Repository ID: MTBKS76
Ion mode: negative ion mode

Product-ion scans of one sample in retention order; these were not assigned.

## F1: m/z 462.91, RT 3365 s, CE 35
161.07 4
162.90 2
218.92 5
220.87 8
221.63 1
394.96 3
402.97 3
404.10 19
404.88 100
405.89 18
415.92 2
416.86 1
417.79 3
420.21 1
443.16 1
444.11 1
445.08 1
447.42 2

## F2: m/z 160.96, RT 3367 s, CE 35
116.11 4
124.88 63
125.98 3
131.08 4
142.88 5
160.98 100

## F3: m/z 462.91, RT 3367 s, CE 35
160.98 2
162.90 2
218.92 4
220.06 1
220.94 4
286.85 1
371.87 1
380.01 2
394.90 3
403.10 4
404.10 17
404.81 100
405.87 12
415.83 3
416.81 1
417.72 2
420.07 1
431.98 2
443.90 1

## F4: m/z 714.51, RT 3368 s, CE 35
255.16 30
256.24 4
279.31 100
280.28 23
434.12 3
452.25 10
453.28 4
473.17 10
493.82 4
509.96 4
524.68 4
564.97 5
571.18 3
577.67 4
578.92 7
588.73 4
599.39 3
617.07 5
630.43 3
634.93 3
644.58 14
645.81 16
646.92 8
647.61 3
651.55 3
654.70 8
655.82 13
656.70 16
657.80 12
666.70 15
667.81 12
669.05 7
670.91 8
691.95 5
694.40 6
695.50 8

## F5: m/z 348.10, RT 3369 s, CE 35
206.99 100
208.11 4
278.85 6
280.97 2
290.96 38
304.03 96
305.07 9
320.82 2

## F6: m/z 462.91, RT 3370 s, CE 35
160.93 2
162.86 2
218.94 4
220.14 2
221.02 5
286.92 1
380.21 1
393.90 2
394.81 3
403.13 4
404.10 20
404.82 100
405.94 12
415.85 3
416.81 2
417.65 1
419.17 2
431.94 2
445.14 2

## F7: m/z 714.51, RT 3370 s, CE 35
255.29 24
256.21 1
279.26 100
280.26 11
311.03 2
383.16 2
452.19 11
453.21 6
461.22 1
469.00 2
473.47 6
494.23 2
537.82 1
576.32 2
577.72 4
610.60 1
635.59 1
637.08 2
644.12 2
644.75 4
645.72 11
646.68 3
647.84 2
654.85 4
655.90 9
656.88 10
657.77 8
660.09 1
666.95 4
667.83 9
668.56 10
669.67 6
670.80 3
678.00 2
691.29 2
692.21 5

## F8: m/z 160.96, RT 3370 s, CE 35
72.86 2
88.90 2
92.85 3
115.09 3
116.88 1
118.97 1
124.89 27
125.92 3
126.86 1
128.99 2
130.95 2
133.03 1
142.78 3
160.95 100

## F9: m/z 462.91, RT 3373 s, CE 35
161.00 4
162.94 3
218.91 4
219.90 2
220.88 3
286.96 1
326.79 2
395.00 3
395.79 1
402.91 2
403.88 12
404.81 100
405.88 14
416.03 2
417.01 2
417.96 1
444.94 1

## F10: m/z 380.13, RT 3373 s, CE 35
157.94 1
242.91 4
265.02 42
266.04 5
302.00 100
303.05 20
306.20 3
310.77 5
320.91 2
321.79 1
322.76 1
334.72 3
335.63 1
337.04 3
345.95 4

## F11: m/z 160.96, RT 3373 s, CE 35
81.05 3
124.87 57
130.95 2
160.87 100

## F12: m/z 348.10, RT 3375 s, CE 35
207.00 91
208.07 7
278.80 6
280.91 3
290.86 37
304.03 100
305.08 7
320.90 2

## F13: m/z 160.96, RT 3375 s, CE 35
73.04 2
84.89 3
89.00 2
120.01 3
125.02 41
126.87 2
130.89 6
132.97 4
133.98 3
160.89 100

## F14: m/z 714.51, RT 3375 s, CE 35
252.01 2
255.29 27
256.26 3
279.16 100
280.28 14
389.79 2
405.60 2
452.18 20
453.31 2
473.33 3
474.89 4
478.15 2
494.76 2
520.72 2
562.23 2
576.36 4
578.73 3
626.77 2
629.70 2
636.31 3
644.63 8
645.32 2
646.90 5
653.87 2
654.72 12
655.75 5
656.98 12
657.81 18
666.66 8
667.37 5
668.17 7
670.70 2
693.71 3
694.62 10
695.91 7
697.46 2

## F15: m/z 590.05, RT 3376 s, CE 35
206.61 9
207.23 49
208.15 5
287.14 3
304.10 65
305.16 3
346.13 3
347.86 7
354.96 4
366.15 3
369.87 10
370.49 3
440.25 3
448.84 100
449.70 9
452.64 12
460.70 3
462.04 5
462.70 13
498.66 6
501.19 4
520.59 35
521.57 5
522.78 80
529.09 4
530.78 3
531.92 76
532.92 13
541.77 29
542.89 20
543.81 21
544.58 12
545.31 7
546.26 5
547.25 4
570.63 5

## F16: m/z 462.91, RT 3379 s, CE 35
161.03 3
162.88 3
218.91 6
220.94 5
286.86 2
394.87 3
402.78 2
404.07 19
404.85 100
405.89 16
415.75 4
416.83 2
417.79 2
419.83 1
443.36 1
446.85 2

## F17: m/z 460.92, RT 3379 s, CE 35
160.97 5
207.00 2
218.97 8
304.09 1
319.09 2
324.99 2
392.91 5
402.80 100
403.85 19
413.88 3
414.68 1
416.00 4
417.00 2

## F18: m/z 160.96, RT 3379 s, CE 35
73.13 3
92.89 2
97.09 2
117.12 6
118.00 3
119.09 8
124.94 43
160.99 100

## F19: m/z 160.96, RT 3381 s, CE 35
58.82 7
101.25 7
116.96 4
124.94 76
126.09 4
133.12 5
160.95 100

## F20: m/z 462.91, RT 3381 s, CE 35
160.90 3
162.92 2
218.85 6
220.92 5
286.79 2
326.98 1
394.83 6
402.89 2
403.86 14
404.81 100
405.83 18
415.66 3
417.05 4
417.96 3
419.02 2
419.88 2
445.27 2

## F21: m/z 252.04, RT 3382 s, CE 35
131.90 15
134.85 2
178.96 2
184.86 1
195.00 14
196.12 5
207.99 66
209.03 10
223.01 100
224.10 63
225.10 9
226.28 4
252.02 38

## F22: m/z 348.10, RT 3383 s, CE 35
206.99 95
208.08 5
278.84 6
281.02 3
290.82 42
304.01 100
305.09 9
320.87 1

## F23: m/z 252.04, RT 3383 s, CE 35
131.95 18
132.92 1
134.94 2
184.78 3
194.98 13
196.12 8
206.95 2
208.00 87
208.98 12
209.97 2
223.01 100
224.00 78
225.09 8
230.80 2
252.02 34

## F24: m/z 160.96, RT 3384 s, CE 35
96.95 3
115.96 1
124.98 41
133.07 1
134.20 1
160.93 100

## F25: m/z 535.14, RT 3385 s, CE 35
252.08 1
266.98 100

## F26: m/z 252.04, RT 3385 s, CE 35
132.01 13
133.11 1
179.06 2
195.16 12
196.03 6
208.02 76
209.15 9
210.00 2
210.95 1
223.00 100
224.01 75
225.15 10
249.88 1
252.08 41

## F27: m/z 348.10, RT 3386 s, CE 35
206.97 100
207.99 4
251.98 1
278.86 8
280.96 3
290.95 45
304.00 98
305.08 6
320.93 1

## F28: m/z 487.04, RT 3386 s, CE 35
161.00 21
218.82 100
267.05 85
416.70 1
417.99 3
418.79 7
438.78 2
439.99 1

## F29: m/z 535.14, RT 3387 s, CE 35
252.10 1
267.00 100

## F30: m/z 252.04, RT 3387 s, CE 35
131.98 15
133.14 2
135.04 1
194.98 10
195.95 6
196.79 1
207.97 70
208.99 11
210.05 1
222.93 100
224.03 53
225.10 7
234.97 1
251.90 32

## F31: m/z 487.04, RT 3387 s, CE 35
160.87 21
218.92 100
266.98 100
350.83 1
416.91 2
417.98 3
418.75 5
438.89 2

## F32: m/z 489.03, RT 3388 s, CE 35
160.93 9
161.91 1
162.88 16
218.93 44
219.93 20
220.92 91
266.98 100
267.97 30
269.02 3
334.99 1
419.87 1
420.74 4
441.75 1

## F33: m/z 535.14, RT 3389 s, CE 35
252.06 1
267.03 100

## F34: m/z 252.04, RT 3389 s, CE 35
132.00 22
195.09 9
196.05 7
207.09 2
207.99 72
209.09 11
209.90 1
222.98 100
223.97 68
225.02 6
251.99 31

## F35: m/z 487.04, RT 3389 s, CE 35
160.86 19
218.89 100
267.00 91
416.92 1
417.79 2
418.69 5
438.90 1
439.65 2

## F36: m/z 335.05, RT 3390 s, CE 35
267.03 100
268.00 17

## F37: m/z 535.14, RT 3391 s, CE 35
252.10 1
266.99 100

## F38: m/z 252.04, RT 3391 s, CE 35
132.02 17
135.04 1
195.07 13
196.12 11
207.93 91
209.04 8
222.94 100
224.03 76
225.13 8
251.98 30

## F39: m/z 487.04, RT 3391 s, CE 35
160.86 18
218.91 100
266.99 94
418.19 3
418.91 1

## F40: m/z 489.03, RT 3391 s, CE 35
160.99 12
162.05 3
163.02 14
218.87 66
219.93 26
220.95 69
266.99 100
268.03 40
268.99 3
418.73 1
419.80 2
420.66 4
